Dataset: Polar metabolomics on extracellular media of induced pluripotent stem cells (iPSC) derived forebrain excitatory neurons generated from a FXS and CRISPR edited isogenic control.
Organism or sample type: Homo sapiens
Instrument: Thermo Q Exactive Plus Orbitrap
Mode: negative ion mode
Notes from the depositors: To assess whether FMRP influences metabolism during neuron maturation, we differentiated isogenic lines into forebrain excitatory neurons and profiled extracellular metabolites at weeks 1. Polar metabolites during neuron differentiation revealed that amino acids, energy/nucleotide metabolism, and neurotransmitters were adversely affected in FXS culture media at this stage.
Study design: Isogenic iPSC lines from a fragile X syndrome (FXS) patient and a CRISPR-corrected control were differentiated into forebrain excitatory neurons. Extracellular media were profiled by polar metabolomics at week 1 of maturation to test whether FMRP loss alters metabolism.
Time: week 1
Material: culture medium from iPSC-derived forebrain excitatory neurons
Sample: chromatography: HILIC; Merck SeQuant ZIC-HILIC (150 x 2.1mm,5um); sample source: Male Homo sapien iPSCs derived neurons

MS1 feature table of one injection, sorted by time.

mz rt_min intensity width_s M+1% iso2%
147.030 6.00 1.3e5 17 - -
104.024 6.00 1.1e5 13 - -
118.004 6.00 9.6e4 10 - -
142.065 6.00 9.3e4 16 - -
172.051 6.00 8.3e4 11 - -
126.019 6.00 7.9e4 14 - -
182.963 6.00 7.8e4 98 - -
158.054 6.00 7.2e4 37 - -
123.030 6.00 6.2e4 13 - -
187.098 6.00 5.0e4 6 - -
295.050 6.00 4.6e4 11 - -
281.116 6.00 4.0e4 11 - -
126.030 6.00 3.4e4 6 - -
689.236 6.00 7.9e4 10 34 -
377.048 6.00 4.4e4 9 27 -
579.209 6.00 3.6e4 13 - -
674.252 6.00 3.3e4 10 23 -
146.035 6.02 2.4e5 24 - -
161.046 6.02 2.2e5 19 - -
125.035 6.02 2.0e5 35 - -
158.046 6.02 2.0e5 19 - -
134.071 6.02 1.9e5 23 - -
108.056 6.02 1.7e5 24 - -
196.062 6.02 1.7e5 19 - -
96.055 6.02 1.5e5 19 - -
123.019 6.02 1.3e5 63 - -
165.077 6.02 1.3e5 24 - -
135.067 6.02 1.3e5 26 - -
200.057 6.02 1.3e5 19 - -
159.030 6.02 1.1e5 19 - -
94.029 6.02 1.0e5 40 - -
139.050 6.02 1.0e5 24 - -
176.057 6.02 9.5e4 17 - -
148.062 6.02 9.3e4 24 - -
113.034 6.02 9.2e4 20 - -
172.070 6.02 9.0e4 19 - -
108.032 6.02 7.7e4 17 - -
162.030 6.02 7.6e4 17 - -
201.089 6.02 6.8e4 13 - -
119.043 6.02 6.8e4 17 - -
97.003 6.02 5.9e4 14 - -
119.035 6.02 4.6e4 14 - -
189.041 6.02 4.3e4 17 - -
407.173 6.02 4.0e4 10 - -
261.088 6.02 3.6e4 16 - -
245.116 6.02 3.0e4 4 - -
429.155 6.03 2.4e5 10 23 -
655.228 6.03 3.4e4 9 34 -
202.073 6.05 2.6e5 19 - -
216.089 6.05 2.4e5 19 - -
183.067 6.05 2.3e5 13 - -
119.024 6.05 2.3e5 19 - -
214.073 6.05 2.1e5 19 - -
228.089 6.05 1.9e5 14 - -
161.082 6.05 1.9e5 45 - -
156.056 6.05 1.7e5 17 - -
158.060 6.05 1.6e5 30 - -
174.066 6.05 1.5e5 19 - -
211.073 6.05 1.4e5 19 - -
365.136 6.05 1.4e5 13 16 -
188.057 6.05 1.4e5 19 - -
199.062 6.05 1.4e5 11 - -
155.035 6.05 1.3e5 19 - -
199.073 6.05 1.3e5 17 - -
164.082 6.05 1.3e5 24 - -
241.084 6.05 1.2e5 17 - -
169.051 6.05 1.2e5 13 - -
146.045 6.05 1.2e5 16 - -
152.046 6.05 1.2e5 43 - -
243.100 6.05 1.2e5 14 - -
205.073 6.05 1.1e5 17 - -
158.071 6.05 1.1e5 19 - -
143.035 6.05 1.1e5 19 - -
203.057 6.05 1.1e5 14 - -
158.035 6.05 1.1e5 19 - -
185.046 6.05 1.0e5 19 - -
151.061 6.05 1.0e5 13 - -
414.171 6.05 9.3e4 12 22 -
193.072 6.05 9.2e4 42 - -
115.029 6.05 9.0e4 19 - -
212.057 6.05 8.3e4 16 - -
219.088 6.05 8.0e4 10 - -
177.041 6.05 7.9e4 19 - -
170.046 6.05 7.8e4 16 - -
197.083 6.05 7.5e4 19 - -
416.098 6.05 7.4e4 17 16 -
147.055 6.05 7.4e4 13 - -
230.068 6.05 7.2e4 7 - -
117.045 6.05 7.1e4 13 - -
218.068 6.05 7.0e4 16 - -
181.051 6.05 6.7e4 12 - -
180.077 6.05 6.4e4 20 - -
207.088 6.05 5.9e4 7 - -
190.062 6.05 5.8e4 9 - -
144.019 6.05 5.7e4 11 - -
149.035 6.05 5.7e4 17 - -
296.127 6.05 5.4e4 7 - -
159.085 6.05 5.3e4 14 - -
195.067 6.05 5.0e4 23 - -
135.038 6.05 4.9e4 10 - -
